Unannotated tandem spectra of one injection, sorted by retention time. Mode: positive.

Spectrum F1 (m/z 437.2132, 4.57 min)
120.0816:100 118.0861:72 303.1440:69 158.0432:62 187.1064:55 415.1814:55 229.1151:50 130.0475:48 251.1441:43 166.0832:43 231.1674:43 261.1546:41 231.0639:40 201.1238:40 215.1006:40 110.0723:39 388.0929:36 285.1319:34 341.2155:33 169.0958:33 416.2281:32 136.0747:31

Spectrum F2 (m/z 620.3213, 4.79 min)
235.1055:100 207.1129:67 120.0797:55 263.1380:48 236.1091:47 564.3153:38 229.1520:37 329.1469:30 243.1686:27 334.1754:26 180.0968:25 132.0994:25 503.7715:23 233.1619:22 503.2769:21 215.1390:20 565.3103:20 341.1501:19 201.1208:19 279.1663:19 244.1274:19 376.1784:18

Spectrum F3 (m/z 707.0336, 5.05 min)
229.1543:100 300.1824:23 345.1564:20 279.1655:16 120.0791:14 246.0880:13 231.1547:12 647.3716:12 573.8311:12 129.1084:11 273.1183:11 166.0853:11 112.9160:10 132.1088:10 288.1695:10 202.0853:10 262.1578:10 668.2188:10 217.1320:10 301.2045:10 490.1497:10 155.0802:10

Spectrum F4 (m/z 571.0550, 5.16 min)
217.1335:100 231.0977:42 104.0532:42 172.1163:26 120.0790:26 310.1724:26 245.1297:25 469.2370:23 166.0894:21 246.1350:19 218.1367:18 442.2598:18 159.0797:17 344.1804:17 387.6581:17 468.7483:17 297.1574:17 205.0718:15 355.7047:15 102.0565:15 448.7213:15 519.5272:15

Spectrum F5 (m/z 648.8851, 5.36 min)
229.1550:100 645.1551:14 231.1147:13 217.1383:12 532.2598:12 527.9483:12 474.8930:12 297.1918:12 647.1747:11 199.1823:11 485.7717:11 132.0500:11 207.1181:11 293.1754:11 428.2525:11 527.6652:11 470.2475:10 104.0550:10 166.1305:10 204.0881:10 432.1141:10 173.1204:10

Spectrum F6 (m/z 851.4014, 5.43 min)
437.1931:100 438.1938:50 215.1070:25 346.1883:15 297.1269:15 362.1468:15 272.1765:14 312.6974:13 676.5336:12 245.0511:12 629.3168:12 674.1315:12 182.0739:11 595.1741:11 260.1259:11 437.1289:11 245.0760:10 219.1404:10 566.2754:10 244.1371:10 380.1762:10 430.2568:10

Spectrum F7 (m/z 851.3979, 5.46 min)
437.1935:100 438.1992:27 187.1064:13 229.1486:12 731.3921:11 435.2855:11 175.0904:11 216.1012:11 316.1484:10 128.1143:9 565.1879:9 129.0994:8 368.1868:8 556.6241:8 126.0549:8 328.2046:8 433.2598:8 437.3118:8 485.2857:8 227.1069:7 530.2604:7 316.1802:7

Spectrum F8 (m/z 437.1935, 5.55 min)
437.1916:100 266.2773:22 303.1214:20 383.1257:17 217.2259:17 185.0956:16 343.0368:16 182.0176:15 229.0810:14 173.1283:14 414.2245:14 426.2458:13 238.9929:12 350.1796:12 199.1543:12 216.8569:12 256.0637:12 136.0804:12 206.0480:12 313.2039:12 182.9575:11 184.0750:11

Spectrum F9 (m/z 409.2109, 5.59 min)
172.0385:100 190.0486:68 335.1373:20 173.0426:13 164.1059:11 353.1461:9 191.0530:7 336.1403:5 122.0610:5 110.0699:4 281.0894:4 336.1899:4 165.1098:4 261.9481:3 136.9301:3 393.3506:3 121.1030:3 182.1162:3 183.1484:3 175.0298:3 245.0698:3 308.0187:3

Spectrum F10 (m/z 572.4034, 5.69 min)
129.1021:100 305.1794:33 465.3364:32 186.1196:25 184.0678:23 159.1120:23 466.3432:20 215.1352:19 261.1239:18 173.1321:17 572.4066:16 156.0785:16 334.1990:16 437.3531:16 180.1156:15 212.1230:15 138.0659:15 349.9562:14 362.2185:14 435.3268:14 128.0557:13 130.1019:13

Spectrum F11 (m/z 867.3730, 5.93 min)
453.1662:100 437.1906:22 454.1714:22 455.1691:17 344.1940:10 456.1811:9 284.1077:7 479.8186:7 560.2932:7 279.1770:6 433.2392:6 438.1983:6 312.2337:6 660.6920:5 204.0968:5 217.1171:5 199.1123:5 714.4068:5 453.8571:5 690.6343:5 258.1037:5 401.2596:5

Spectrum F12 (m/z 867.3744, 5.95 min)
453.1687:100 454.1703:32 455.1670:10 437.1907:5 606.5427:3 438.1962:3 456.1772:3 385.2515:2 397.2519:2 136.0759:2 490.2164:2 414.1723:2 349.1873:2 456.4697:2 283.2775:2 173.1285:2 332.1674:2 386.1768:2 449.2191:2 503.2463:2 268.1414:2 452.2775:2

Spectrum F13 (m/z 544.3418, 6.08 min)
184.0726:100 244.1619:19 104.1086:18 129.1017:16 337.2646:13 147.0838:13 287.1077:13 214.0790:12 264.1297:12 131.1146:11 135.1264:11 207.9991:10 211.2069:10 483.2413:10 124.9980:10 292.2368:10 250.1969:10 110.0658:10 172.0472:10 175.1430:10 326.1514:10 374.2229:10

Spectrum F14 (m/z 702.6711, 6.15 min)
184.0719:100 437.1887:35 337.2645:21 438.1849:18 286.3085:17 364.2602:16 415.2306:15 269.1152:14 338.2763:12 119.0872:12 308.2176:11 339.2866:10 559.5281:10 515.2406:9 511.4799:9 659.3176:9 660.3184:9 265.1125:9 614.2181:8 135.0801:8 577.8524:8 173.1256:8

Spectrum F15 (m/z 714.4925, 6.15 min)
300.2894:100 282.2789:87 302.3065:42 301.2914:35 437.1917:27 283.2783:20 438.1924:17 303.1924:16 119.0835:14 298.2726:14 404.2073:12 297.8227:11 145.0943:11 215.1389:11 379.0721:10 233.0073:10 693.2795:10 187.1433:10 647.3567:10 642.4448:10 555.0771:9 506.8508:9

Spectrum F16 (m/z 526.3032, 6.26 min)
339.2872:100 184.0720:46 341.3029:37 121.1023:25 340.2920:25 120.9672:18 97.1031:17 155.0073:16 185.0746:16 109.1029:14 127.1412:13 186.0695:12 481.2326:12 266.8210:12 106.0534:11 131.0834:11 385.2745:10 399.2267:10 265.1966:10 269.0238:10 296.8182:10 387.2887:10

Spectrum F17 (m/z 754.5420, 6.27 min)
184.0716:100 438.2018:39 437.1967:32 337.1012:28 120.0798:24 392.2982:24 136.0769:20 338.2448:19 258.1544:18 754.5498:17 337.2693:17 340.2146:16 619.3077:16 130.0474:16 225.1397:16 283.1364:16 409.2867:15 202.1304:15 402.2431:15 229.1423:15 611.5439:15 227.1756:14

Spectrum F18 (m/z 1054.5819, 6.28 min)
358.1708:100 359.1757:25 212.1026:15 471.2548:14 421.3304:11 454.2968:10 136.0660:10 249.1098:10 1054.5883:10 500.2884:10 437.1852:9 261.1219:9 104.1090:9 438.2054:9 479.3084:9 147.0740:8 403.1965:8 662.6135:8 311.2574:8 239.2292:8 415.2158:8 471.3297:8

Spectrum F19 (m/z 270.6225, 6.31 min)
136.9311:100 154.9387:58 172.9489:42 156.0769:40 110.0704:38 129.1031:36 118.9201:32 112.9941:31 117.9997:30 109.1064:27 109.0669:27 120.9432:27 264.8730:26 107.0851:25 229.1062:25 131.0581:25 133.1051:25 192.9564:25 246.9965:25 224.0702:24 228.1864:23 228.9763:23

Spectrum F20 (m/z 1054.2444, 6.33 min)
358.1719:100 359.1726:37 471.2661:15 221.1430:8 496.3262:8 572.3179:7 210.0695:7 362.3926:6 147.0765:6 552.4342:6 669.3859:6 841.8785:6 358.2258:6 501.2810:6 528.3184:6 640.1645:5 437.1982:5 713.5245:5 740.1918:5 357.9936:5 360.1846:5 548.2557:5

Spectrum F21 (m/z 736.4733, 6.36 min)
437.1918:100 184.0728:67 438.1968:37 185.0785:28 440.1891:15 155.0827:15 339.2931:15 105.0767:14 284.2884:14 249.1324:13 326.2840:13 365.1374:13 586.2836:13 427.2845:13 439.3029:12 468.7526:12 226.1132:12 129.0677:12 218.1349:12 188.1072:12 217.1320:12 361.2822:11

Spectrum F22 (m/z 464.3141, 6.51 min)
292.2988:100 310.3049:57 293.2997:33 290.2811:28 264.2630:23 325.2685:22 259.1199:20 464.3113:18 420.7799:17 243.1377:17 122.0958:16 168.1143:16 184.0695:14 130.1054:14 215.0863:13 356.1639:13 358.1551:13 121.0832:13 98.9829:13 211.0848:13 228.1114:13 167.0772:12

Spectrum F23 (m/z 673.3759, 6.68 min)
184.0718:100 673.3726:39 503.2461:19 315.1060:17 504.3517:17 497.4468:12 523.8813:12 280.1971:11 333.1746:11 300.2873:10 321.2368:10 111.0731:10 339.1263:10 129.0699:9 129.1015:9 168.0627:9 393.3343:9 544.3588:9 284.1943:9 389.1937:9 178.1148:9 266.2886:9

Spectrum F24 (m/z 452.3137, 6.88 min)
280.2986:100 298.3094:31 281.3018:29 452.3182:12 252.1439:11 299.3067:10 264.2665:9 323.2643:9 281.1967:9 306.7432:9 119.0901:8 95.0852:8 313.2761:8 289.1898:8 98.9895:8 150.0300:8 109.1023:8 314.2849:8 295.1974:8 351.7326:8 140.9887:7 207.0867:7

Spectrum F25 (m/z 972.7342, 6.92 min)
630.6169:100 631.6239:57 632.6245:34 264.2684:27 508.3660:26 954.7181:23 494.3621:17 188.0993:16 496.3797:16 335.1812:16 623.2031:16 272.1634:15 344.2751:15 466.3303:14 648.6122:14 325.1793:13 504.1695:13 184.0775:13 194.1644:13 237.1251:13 290.0885:13 398.1159:12

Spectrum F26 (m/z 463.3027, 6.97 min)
463.3017:100 294.3156:60 312.3251:43 292.3002:31 448.3183:31 310.3092:24 155.0106:18 311.3141:17 446.2992:14 392.2883:14 415.2890:11 198.0494:11 98.9835:10 390.2716:10 185.0715:9 59.0683:9 162.0233:9 416.2984:9 402.9853:9 173.0186:8 179.0501:8 295.3246:8

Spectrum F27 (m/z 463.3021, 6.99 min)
294.3142:100 463.3024:40 312.3232:26 292.3000:20 155.0103:10 310.3042:8 293.3031:7 136.0458:5 378.2753:5 398.2822:5 377.2012:5 157.0595:4 225.0027:4 280.7733:4 129.1016:4 363.1195:4 434.1703:4 449.7369:4 198.9663:4 201.0890:4 213.1202:4 127.0343:4

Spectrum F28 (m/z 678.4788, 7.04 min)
133.0845:100 184.0726:88 177.1120:62 291.2282:41 661.4432:38 247.2079:35 165.0906:32 221.1322:25 301.1400:25 184.1046:24 399.2411:23 317.2455:23 399.2148:22 98.9875:20 273.2159:20 209.1149:18 167.1133:18 247.2373:18 536.5105:18 335.2638:17 289.2471:17 327.1968:17

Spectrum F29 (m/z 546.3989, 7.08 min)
133.0852:100 270.3144:84 291.2299:82 247.2039:72 104.1087:65 165.0909:64 121.0645:59 184.0725:51 292.2281:46 177.1099:40 487.2785:40 341.3064:40 209.1174:31 120.0835:27 122.0673:25 248.2080:24 271.3233:24 245.1879:23 301.1400:22 253.1722:21 461.2640:20 207.1391:20

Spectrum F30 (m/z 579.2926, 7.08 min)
301.1388:100 302.1408:31 577.3615:16 267.3008:16 305.2997:14 469.3856:12 419.1912:12 149.0236:11 301.8397:11 275.1854:11 303.1627:11 434.3111:10 193.1905:10 150.0253:10 576.4146:10 303.1409:10 284.2851:9 300.2267:9 191.0496:9 349.1766:9 381.3047:9 270.3175:9

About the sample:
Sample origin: Homo sapiens
Instrument: maXis
Clinical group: cystic fibrosis
Treatment: uncultured sputum
Material: cystic fibrosis sputum
Title: WinCF pH Experiment Dec 2015
Accession: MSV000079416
